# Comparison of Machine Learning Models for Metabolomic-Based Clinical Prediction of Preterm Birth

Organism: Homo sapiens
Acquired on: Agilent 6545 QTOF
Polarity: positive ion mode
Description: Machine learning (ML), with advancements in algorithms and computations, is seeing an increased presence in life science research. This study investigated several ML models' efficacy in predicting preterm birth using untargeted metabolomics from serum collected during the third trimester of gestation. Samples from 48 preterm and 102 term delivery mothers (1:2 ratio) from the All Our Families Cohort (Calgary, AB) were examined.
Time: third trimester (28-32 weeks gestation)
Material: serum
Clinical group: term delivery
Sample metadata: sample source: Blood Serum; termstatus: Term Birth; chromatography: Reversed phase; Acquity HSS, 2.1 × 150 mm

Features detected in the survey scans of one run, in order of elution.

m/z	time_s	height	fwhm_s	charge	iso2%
179.057	88	7.6e2	5	-	-
200.061	88	6.2e2	5	-	-
239.020	88	6.1e2	8	-	-
117.054	88	3.7e3	5	-	-
219.017	88	1.5e3	5	-	-
311.064	88	1.2e3	5	-	-
94.504	88	1.2e3	15	-	-
133.535	88	1.0e3	5	-	-
98.976	88	6.7e2	5	-	-
276.216	88	3.6e3	17	-	-
328.054	89	5.9e2	5	-	-
188.000	89	1.3e3	14	-	-
240.084	89	3.3e3	6	-	-
85.498	89	6.7e2	15	-	-
162.998	90	7.3e2	5	-	-
211.068	90	1.3e3	6	-	-
224.127	91	1.4e3	6	-	-
249.027	91	9.9e2	5	-	-
226.068	91	6.1e2	8	-	-
228.084	91	2.2e3	7	-	-
215.089	91	1.8e3	6	-	-
269.087	91	7.1e2	8	-	-
175.059	91	5.7e2	6	-	-
176.029	91	8.1e2	6	-	-
229.067	92	2.2e3	11	-	-
327.190	92	1.3e3	9	-	-
240.122	92	8.0e2	6	-	-
269.185	92	9.3e2	20	-	-
196.096	92	8.7e2	6	-	-
174.082	92	8.4e2	9	-	-
191.022	92	7.8e2	7	-	-
276.143	93	4.2e3	9	-	-
316.135	93	2.3e3	7	1	-
250.104	93	1.4e3	4	-	-
295.157	93	1.1e3	10	-	-
154.084	93	2.6e3	5	-	-
312.120	94	8.7e2	6	-	-
393.189	94	7.3e2	5	-	-
366.142	94	6.9e2	5	-	-
285.177	94	7.1e2	4	-	-
242.099	94	6.1e2	12	-	-
155.082	94	4.1e3	6	1	-
176.065	94	4.0e3	6	1	-
354.142	94	8.1e2	7	-	-
128.070	95	2.0e3	8	-	-
262.096	95	2.6e3	7	1	-
365.140	95	1.4e3	7	-	-
163.047	95	8.9e2	7	-	-
109.075	95	1.1e3	5	-	-
217.154	95	7.8e2	4	-	-
100.076	95	5.6e2	9	-	-
258.094	96	6.2e2	5	-	-
98.060	97	2.2e3	6	-	-
190.107	97	9.9e2	7	-	-
138.052	98	3.4e3	5	-	-
392.107	98	6.5e2	4	-	-
199.058	98	4.0e3	8	-	-
231.084	98	3.5e3	18	-	-
232.128	99	5.8e2	6	-	-
289.149	99	5.7e2	6	-	-
182.079	99	1.9e3	6	-	-
124.076	99	6.6e2	21	-	-
251.136	100	8.9e2	7	-	-
191.972	101	5.6e2	55	-	-
241.067	101	6.9e2	11	-	-
66.004	101	2.2e3	39	-	-
164.107	102	5.9e2	9	-	-
150.052	102	3.8e3	10	-	-
152.070	102	2.0e3	9	-	-
153.066	102	3.3e3	7	1	-
204.123	102	1.2e3	7	-	-
247.105	102	1.2e3	9	-	-
86.518	103	2.9e3	53	-	-
88.076	103	1.4e3	5	-	-
246.206	103	1.2e3	6	-	-
225.123	103	1.5e3	6	-	-
146.118	103	7.8e2	6	-	-
129.066	103	5.7e2	6	-	-
165.063	103	9.1e2	6	-	-
96.044	103	8.2e2	5	-	-
102.001	104	1.0e3	5	-	-
186.082	104	5.7e2	7	-	-
237.035	105	1.3e3	6	-	-
200.128	105	9.6e2	6	-	-
168.063	105	4.3e3	7	-	-
162.036	105	1.7e3	6	-	-
323.063	105	8.5e2	6	-	-
284.110	105	6.6e2	12	-	-
253.068	105	8.0e2	6	-	-
175.060	106	2.1e3	5	-	-
198.148	106	1.7e3	5	-	-
115.076	106	1.4e3	6	-	-
132.044	106	1.1e3	6	-	-
166.048	106	7.5e2	8	-	-
72.937	107	1.4e3	55	-	-
327.095	107	1.1e3	8	-	-
88.932	107	7.9e2	56	-	-
69.033	107	6.6e2	6	-	-
124.991	107	1.7e3	6	-	-
133.051	107	1.5e3	5	-	-
227.052	107	6.9e2	12	-	-
303.035	107	6.6e2	9	-	-
131.002	107	3.0e3	11	-	-
97.991	107	5.9e2	5	-	-
109.023	108	8.3e2	5	-	-
361.077	108	5.6e2	5	-	-
166.018	108	5.7e2	5	-	-
188.128	108	9.9e2	8	-	-
217.038	109	8.0e2	5	-	-
179.079	109	9.0e2	10	-	-
137.019	109	8.8e2	54	-	-
112.991	110	1.1e3	29	-	-
141.049	110	8.2e2	7	-	-
113.963	110	3.8e3	58	-	-
189.051	110	6.5e2	6	-	-
147.052	110	6.3e2	9	-	-
193.997	110	1.9e3	55	-	-
293.089	110	5.6e2	7	-	-
103.086	111	1.2e3	6	-	-
95.026	111	2.0e3	7	-	-
151.096	111	1.9e3	6	-	-
125.068	111	1.1e3	6	-	-
201.073	112	1.8e3	17	-	-
137.998	113	5.8e2	6	-	-
133.033	113	8.3e2	6	-	-
255.083	113	1.4e3	7	-	-
247.113	113	7.3e2	6	-	-
97.969	113	6.8e2	78	-	-
314.120	114	8.2e2	7	-	-
157.047	114	2.8e3	5	-	-
187.057	114	2.0e3	6	-	-
275.109	114	1.2e3	7	-	-
217.097	114	1.2e3	11	-	-
116.017	114	1.1e3	7	-	-
259.078	114	1.2e3	8	-	-
235.035	114	4.1e3	4	-	-
223.105	114	2.3e3	7	-	-
124.544	114	7.1e2	8	-	-
219.017	114	5.5e2	11	-	-
293.146	115	2.8e3	6	-	-
210.074	115	2.6e3	6	-	-
269.185	115	1.6e3	7	1	-
171.020	115	2.8e3	7	-	-
196.094	115	2.7e3	6	-	-
90.091	115	1.3e3	9	-	-
189.123	115	8.8e2	5	-	-
100.076	116	1.4e3	11	-	-
269.112	116	2.0e3	7	1	-
181.058	116	1.1e3	7	-	-
147.002	117	3.5e3	9	-	-
291.167	117	5.8e2	7	-	-
231.084	117	4.5e3	8	1	-
119.090	117	5.7e2	9	-	-
113.523	118	1.9e3	7	-	-
184.094	118	5.9e2	12	-	-
277.058	118	1.3e3	7	-	-
217.038	118	1.2e3	8	-	-
231.017	118	8.8e2	7	-	-
139.033	118	4.6e3	8	-	-
189.013	118	3.0e3	10	-	-
93.010	118	6.7e2	6	-	-
141.072	119	1.8e3	10	-	-
273.094	119	1.1e3	13	-	-
246.206	119	1.0e3	6	-	-
166.040	119	8.9e2	5	-	-
204.123	119	2.5e3	6	-	-
162.058	120	1.7e3	5	-	-
234.133	120	1.4e3	14	-	-
182.079	120	8.5e2	10	-	-
200.128	120	6.7e2	6	-	-
247.072	120	4.2e3	6	1	-
145.033	120	1.4e3	8	-	-
418.192	121	2.2e3	7	-	-
262.128	121	8.3e2	11	-	-
195.063	121	6.2e2	7	-	-
217.154	121	3.5e3	12	1	-
183.063	121	1.1e3	8	-	-
239.077	122	1.1e3	7	-	-
185.040	122	6.2e2	7	-	-
253.118	122	3.1e3	6	1	-
83.086	124	7.9e2	6	-	-
239.175	124	9.2e2	8	-	-
321.141	124	6.8e2	14	-	-
170.154	124	5.7e2	9	-	-
181.133	125	8.3e2	7	-	-
144.048	125	3.3e3	4	1	-
88.076	125	1.3e3	8	-	-
200.061	125	5.7e2	8	-	-
141.958	126	3.4e3	103	-	-
182.985	127	1.0e3	101	-	-
166.047	127	8.2e2	11	-	-
122.097	127	1.6e3	11	-	-
189.043	127	2.3e3	5	-	-
81.010	127	7.2e2	7	-	-
198.074	128	1.7e3	7	-	-
118.047	128	8.9e2	5	-	-
281.090	128	7.4e2	5	-	-
125.071	128	5.8e2	6	-	-
127.073	128	1.5e3	6	-	-
156.027	128	9.1e2	5	-	-
